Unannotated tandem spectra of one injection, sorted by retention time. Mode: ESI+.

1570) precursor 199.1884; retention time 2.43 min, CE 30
-----
- [199.1886,999]
- [74.0964,22]
- [80.9477,12]
- [100.0757,10]
-----

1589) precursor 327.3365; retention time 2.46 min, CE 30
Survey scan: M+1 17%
-----
- [216.3591,999]
- [80.9477,210]
- [224.7285,210]
- [173.5278,181]
- [98.4558,175]
-----

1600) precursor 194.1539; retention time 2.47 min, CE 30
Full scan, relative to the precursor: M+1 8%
-----
- [194.1539,999]
- [135.0439,48]
- [98.0602,17]
- [84.0443,8]
-----

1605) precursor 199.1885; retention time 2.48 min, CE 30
-----
- [199.1887,999]
- [74.0964,18]
- [80.9478,14]
- [100.0754,11]
-----

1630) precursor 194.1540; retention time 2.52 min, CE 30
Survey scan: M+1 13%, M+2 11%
-----
- [194.1537,999]
- [135.0439,53]
- [98.0601,17]
-----

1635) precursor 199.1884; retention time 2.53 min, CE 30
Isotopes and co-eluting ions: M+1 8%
-----
- [199.1886,999]
- [74.0965,22]
- [80.9478,20]
- [100.0755,10]
- [82.9447,9]
-----

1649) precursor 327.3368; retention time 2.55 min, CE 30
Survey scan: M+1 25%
-----
- [212.7401,999]
- [80.9479,579]
- [212.7144,564]
- [85.4209,147]
- [279.6828,144]
- [86.6153,137]
- [253.1422,131]
-----

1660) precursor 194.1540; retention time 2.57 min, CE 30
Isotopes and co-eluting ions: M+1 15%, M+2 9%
-----
- [194.1538,999]
- [135.0439,64]
- [98.0599,13]
-----

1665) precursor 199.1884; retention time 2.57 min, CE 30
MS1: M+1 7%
-----
- [199.1886,999]
- [74.0964,21]
- [80.9478,18]
- [100.0759,8]
-----

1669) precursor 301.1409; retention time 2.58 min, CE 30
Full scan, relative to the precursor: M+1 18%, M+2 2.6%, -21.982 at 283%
-----
- [301.1414,999]
- [217.2661,15]
-----

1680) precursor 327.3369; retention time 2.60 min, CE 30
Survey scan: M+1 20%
-----
- [80.9478,999]
- [219.0357,876]
- [75.9184,536]
- [236.9488,493]
-----

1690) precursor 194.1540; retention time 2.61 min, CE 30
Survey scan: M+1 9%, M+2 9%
-----
- [194.1539,999]
- [135.0440,56]
- [98.0600,14]
-----

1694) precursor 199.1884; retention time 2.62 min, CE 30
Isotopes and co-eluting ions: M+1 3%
-----
- [199.1885,999]
- [74.0964,23]
- [80.9481,17]
- [82.9450,10]
- [100.0757,5]
-----

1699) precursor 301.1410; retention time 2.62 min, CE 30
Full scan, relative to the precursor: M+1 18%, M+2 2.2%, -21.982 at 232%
-----
- [301.1412,999]
- [216.6741,14]
-----

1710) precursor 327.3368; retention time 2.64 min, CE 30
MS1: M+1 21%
-----
- [80.9477,999]
- [219.0267,447]
-----

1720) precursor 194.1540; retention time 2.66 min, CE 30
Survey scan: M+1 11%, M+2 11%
-----
- [194.1538,999]
- [135.0439,53]
- [98.0600,15]
-----

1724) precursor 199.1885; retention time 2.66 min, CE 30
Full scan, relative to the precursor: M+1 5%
-----
- [199.1886,999]
- [74.0965,19]
- [80.9476,13]
- [82.9448,8]
- [100.0755,8]
-----

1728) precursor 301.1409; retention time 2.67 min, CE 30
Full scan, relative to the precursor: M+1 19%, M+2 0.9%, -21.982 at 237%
-----
- [301.1412,999]
- [214.7993,16]
-----

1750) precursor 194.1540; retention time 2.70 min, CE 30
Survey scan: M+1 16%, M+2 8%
-----
- [194.1538,999]
- [135.0440,59]
- [98.0600,13]
-----

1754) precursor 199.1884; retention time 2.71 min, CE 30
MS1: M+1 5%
-----
- [199.1886,999]
- [74.0964,22]
- [80.9478,18]
- [82.9446,9]
- [100.0754,7]
-----

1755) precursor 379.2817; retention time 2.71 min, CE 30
-----
- [379.2815,999]
- [219.0282,18]
- [90.2514,11]
- [199.6725,10]
-----

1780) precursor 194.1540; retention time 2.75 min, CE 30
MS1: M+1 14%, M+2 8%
-----
- [194.1539,999]
- [135.0440,55]
- [98.0602,15]
-----

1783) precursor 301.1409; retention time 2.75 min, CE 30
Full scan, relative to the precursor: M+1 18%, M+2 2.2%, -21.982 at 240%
-----
- [301.1413,999]
- [217.9439,7]
-----

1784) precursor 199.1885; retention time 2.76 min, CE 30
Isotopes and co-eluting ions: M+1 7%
-----
- [199.1886,999]
- [80.9479,22]
- [74.0964,18]
- [100.0755,11]
- [82.9448,9]
-----

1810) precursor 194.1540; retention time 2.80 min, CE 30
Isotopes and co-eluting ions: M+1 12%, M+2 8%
-----
- [194.1538,999]
- [135.0438,56]
- [98.0602,17]
-----

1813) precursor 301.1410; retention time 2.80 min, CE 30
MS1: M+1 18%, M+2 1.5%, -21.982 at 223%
-----
- [301.1413,999]
- [217.9423,9]
-----

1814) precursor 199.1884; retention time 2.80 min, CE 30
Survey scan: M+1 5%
-----
- [199.1886,999]
- [74.0964,23]
- [80.9479,22]
- [82.9448,9]
-----

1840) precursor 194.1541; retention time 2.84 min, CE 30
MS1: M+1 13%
-----
- [194.1539,999]
- [135.0441,57]
- [98.0599,11]
-----

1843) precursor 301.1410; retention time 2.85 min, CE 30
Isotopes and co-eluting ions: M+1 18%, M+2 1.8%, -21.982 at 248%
-----
- [301.1414,999]
- [217.9460,10]
-----

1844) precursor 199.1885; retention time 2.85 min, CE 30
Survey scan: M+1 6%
-----
- [199.1887,999]
- [74.0966,19]
- [80.9479,18]
- [100.0757,9]
- [82.9450,8]
- [83.0853,8]
-----

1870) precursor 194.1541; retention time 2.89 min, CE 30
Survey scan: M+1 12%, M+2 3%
-----
- [194.1539,999]
- [135.0441,57]
- [98.0602,16]
- [84.0445,8]
-----

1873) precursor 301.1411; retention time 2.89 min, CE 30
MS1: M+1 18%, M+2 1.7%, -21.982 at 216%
-----
- [301.1414,999]
- [217.9324,7]
-----

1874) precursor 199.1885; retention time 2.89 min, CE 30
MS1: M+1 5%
-----
- [199.1887,999]
- [80.9479,22]
- [74.0965,22]
- [82.9450,12]
- [100.0756,11]
-----

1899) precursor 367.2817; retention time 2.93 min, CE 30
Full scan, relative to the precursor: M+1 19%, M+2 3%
-----
- [367.2817,999]
- [88.1120,19]
-----

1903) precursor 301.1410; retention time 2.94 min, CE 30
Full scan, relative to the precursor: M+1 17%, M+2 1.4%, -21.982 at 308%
-----
- [301.1414,999]
- [214.7955,30]
-----

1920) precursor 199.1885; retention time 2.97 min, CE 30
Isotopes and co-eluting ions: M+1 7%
-----
- [199.1886,999]
- [74.0966,20]
- [80.9478,9]
- [100.0757,8]
-----

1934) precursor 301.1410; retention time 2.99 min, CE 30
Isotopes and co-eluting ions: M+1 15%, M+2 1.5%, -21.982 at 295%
-----
- [301.1413,999]
- [216.8142,12]
-----

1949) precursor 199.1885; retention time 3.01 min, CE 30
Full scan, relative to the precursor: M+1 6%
-----
- [199.1886,999]
- [80.9480,23]
- [74.0965,22]
- [82.9447,11]
- [100.0753,9]
-----

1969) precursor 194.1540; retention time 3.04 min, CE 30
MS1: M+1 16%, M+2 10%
-----
- [194.1538,999]
- [135.0441,48]
- [98.0600,16]
- [104.0703,9]
-----

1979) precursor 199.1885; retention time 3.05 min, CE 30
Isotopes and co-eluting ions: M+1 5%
-----
- [199.1886,999]
- [80.9479,24]
- [74.0965,21]
- [82.9448,12]
-----

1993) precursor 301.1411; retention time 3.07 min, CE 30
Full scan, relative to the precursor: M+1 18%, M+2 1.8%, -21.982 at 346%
-----
- [301.1412,999]
- [212.7050,49]
-----

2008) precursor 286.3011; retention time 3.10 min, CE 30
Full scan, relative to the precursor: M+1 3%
-----
- [286.3011,999]
- [88.0759,27]
- [89.0791,13]
- [102.0910,11]
- [103.0945,10]
- [74.0600,7]
-----

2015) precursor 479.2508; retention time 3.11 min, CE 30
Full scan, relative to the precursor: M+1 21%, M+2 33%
-----
- [80.9479,999]
- [421.2922,84]
- [88.1121,48]
-----

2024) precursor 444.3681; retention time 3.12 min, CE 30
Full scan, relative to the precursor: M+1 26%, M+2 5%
-----
- [304.2093,999]
- [182.0304,539]
- [197.2833,460]
- [190.5786,437]
- [333.4486,436]
- [78.2736,420]
- [110.0755,386]
-----

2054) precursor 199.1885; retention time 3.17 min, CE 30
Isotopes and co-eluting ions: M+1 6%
-----
- [199.1887,999]
- [74.0964,20]
- [80.9478,19]
- [100.0758,10]
- [82.9447,9]
-----

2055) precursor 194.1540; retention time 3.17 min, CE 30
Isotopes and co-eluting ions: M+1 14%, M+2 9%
-----
- [194.1538,999]
- [135.0440,61]
- [98.0600,18]
-----

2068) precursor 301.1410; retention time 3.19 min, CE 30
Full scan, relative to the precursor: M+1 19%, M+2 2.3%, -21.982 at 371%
-----
- [301.1413,999]
- [219.7637,6]
-----

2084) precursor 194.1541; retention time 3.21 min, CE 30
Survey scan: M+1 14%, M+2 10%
-----
- [194.1539,999]
- [135.0440,52]
- [98.0598,16]
-----

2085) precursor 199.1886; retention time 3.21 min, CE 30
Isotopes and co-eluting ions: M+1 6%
-----
- [199.1886,999]
- [80.9478,32]
- [74.0964,20]
- [82.9448,13]
- [100.0757,10]
-----

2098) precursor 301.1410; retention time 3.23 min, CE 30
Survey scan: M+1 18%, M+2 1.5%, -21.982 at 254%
-----
- [301.1412,999]
-----

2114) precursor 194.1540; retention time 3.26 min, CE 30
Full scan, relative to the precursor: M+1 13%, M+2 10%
-----
- [194.1539,999]
- [135.0441,51]
- [98.0599,9]
-----

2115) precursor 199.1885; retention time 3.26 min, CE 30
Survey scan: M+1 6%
-----
- [199.1886,999]
- [80.9479,30]
- [74.0964,16]
- [82.9447,13]
- [100.0754,8]
-----

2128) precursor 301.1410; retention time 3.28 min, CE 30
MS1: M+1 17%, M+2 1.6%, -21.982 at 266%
-----
- [301.1412,999]
- [219.7538,6]
-----

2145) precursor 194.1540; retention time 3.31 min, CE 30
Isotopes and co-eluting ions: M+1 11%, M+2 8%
-----
- [194.1539,999]
- [135.0440,48]
- [98.0599,14]
- [104.0706,9]
-----

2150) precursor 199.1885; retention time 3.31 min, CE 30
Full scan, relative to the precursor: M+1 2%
-----
- [199.1886,999]
- [74.0965,21]
- [80.9478,13]
- [82.9447,11]
- [100.0757,8]
-----

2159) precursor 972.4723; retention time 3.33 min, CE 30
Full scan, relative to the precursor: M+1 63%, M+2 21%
-----
- [88.1120,999]
-----

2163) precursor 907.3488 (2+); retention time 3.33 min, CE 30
-----
- [907.3487,999]
- [100.8119,35]
- [515.1943,15]
- [100.8205,15]
- [890.3831,11]
- [226.8235,10]
- [119.0853,7]
- [226.8527,7]
- [909.3517,6]
-----

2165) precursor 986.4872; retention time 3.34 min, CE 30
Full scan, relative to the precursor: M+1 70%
-----
- [102.1277,999]
-----

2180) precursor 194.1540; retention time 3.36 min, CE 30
-----
- [194.1539,999]
- [135.0440,41]
- [98.0599,11]
-----

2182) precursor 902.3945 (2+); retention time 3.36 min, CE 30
-----
- [885.3676,999]
- [119.0856,510]
- [767.2882,242]
- [689.2427,176]
- [807.3205,171]
- [91.0543,135]
- [649.2118,126]
- [571.1624,71]
- [377.0536,52]
- [83.0493,44]
- [729.2684,38]
- [98.3698,34]
- [611.1919,28]
- [495.1306,25]
- [304.2074,23]
-----

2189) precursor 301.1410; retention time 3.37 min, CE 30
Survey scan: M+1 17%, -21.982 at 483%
-----
- [301.1413,999]
- [213.4935,28]
-----

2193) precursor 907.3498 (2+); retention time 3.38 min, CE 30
-----
- [907.3486,999]
- [100.8122,36]
- [100.8206,13]
- [515.1953,13]
- [226.8250,13]
- [214.7785,6]
- [226.8524,6]
-----

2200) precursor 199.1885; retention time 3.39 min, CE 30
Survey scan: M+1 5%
-----
- [199.1887,999]
- [80.9478,23]
- [74.0965,20]
- [82.9447,12]
- [100.0756,9]
-----

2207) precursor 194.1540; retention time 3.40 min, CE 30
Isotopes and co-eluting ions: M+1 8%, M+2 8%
-----
- [194.1539,999]
- [135.0441,45]
- [98.0601,15]
-----

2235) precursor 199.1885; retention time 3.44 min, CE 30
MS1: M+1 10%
-----
- [199.1886,999]
- [80.9478,19]
- [74.0964,18]
- [82.9448,11]
-----

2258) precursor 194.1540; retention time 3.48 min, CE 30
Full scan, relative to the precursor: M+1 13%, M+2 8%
-----
- [194.1538,999]
- [135.0440,44]
- [98.0598,10]
-----

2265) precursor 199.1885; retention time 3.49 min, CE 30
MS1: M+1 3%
-----
- [199.1886,999]
- [80.9478,27]
- [74.0963,19]
- [82.9450,12]
- [100.0756,9]
-----

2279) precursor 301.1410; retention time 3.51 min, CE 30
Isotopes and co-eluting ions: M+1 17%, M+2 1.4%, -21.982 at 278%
-----
- [301.1411,999]
- [213.1755,32]
-----

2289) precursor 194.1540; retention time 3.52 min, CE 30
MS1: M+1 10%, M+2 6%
-----
- [194.1538,999]
- [135.0440,49]
- [98.0600,17]
-----

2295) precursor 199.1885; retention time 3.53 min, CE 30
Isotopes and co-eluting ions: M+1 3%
-----
- [199.1886,999]
- [80.9479,22]
- [74.0965,20]
- [82.9448,13]
- [100.0754,7]
-----

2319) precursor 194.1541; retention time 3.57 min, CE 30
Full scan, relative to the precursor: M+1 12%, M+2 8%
-----
- [194.1538,999]
- [135.0439,47]
- [98.0599,13]
- [84.0443,7]
-----

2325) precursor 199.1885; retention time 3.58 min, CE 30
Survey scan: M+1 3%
-----
- [199.1886,999]
- [80.9479,25]
- [74.0965,21]
- [82.9450,14]
- [100.0759,9]
-----

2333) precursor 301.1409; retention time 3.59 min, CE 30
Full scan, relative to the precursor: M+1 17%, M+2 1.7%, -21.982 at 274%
-----
- [301.1412,999]
- [213.4824,22]
-----

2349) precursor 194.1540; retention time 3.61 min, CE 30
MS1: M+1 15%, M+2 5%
-----
- [194.1538,999]
- [135.0440,55]
- [98.0600,13]
- [104.0703,13]
-----

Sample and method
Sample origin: Homo sapiens
Instrument: Thermo Q Exactive HF hybrid Orbitrap
Material: iPSC-derived cardiomyocytes
Treatment: fatty acid supplementation
Genotype: HADHA knockout
Time: 6 days
Mass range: lowmz
Method: reversed phase C18, positive mode
Project: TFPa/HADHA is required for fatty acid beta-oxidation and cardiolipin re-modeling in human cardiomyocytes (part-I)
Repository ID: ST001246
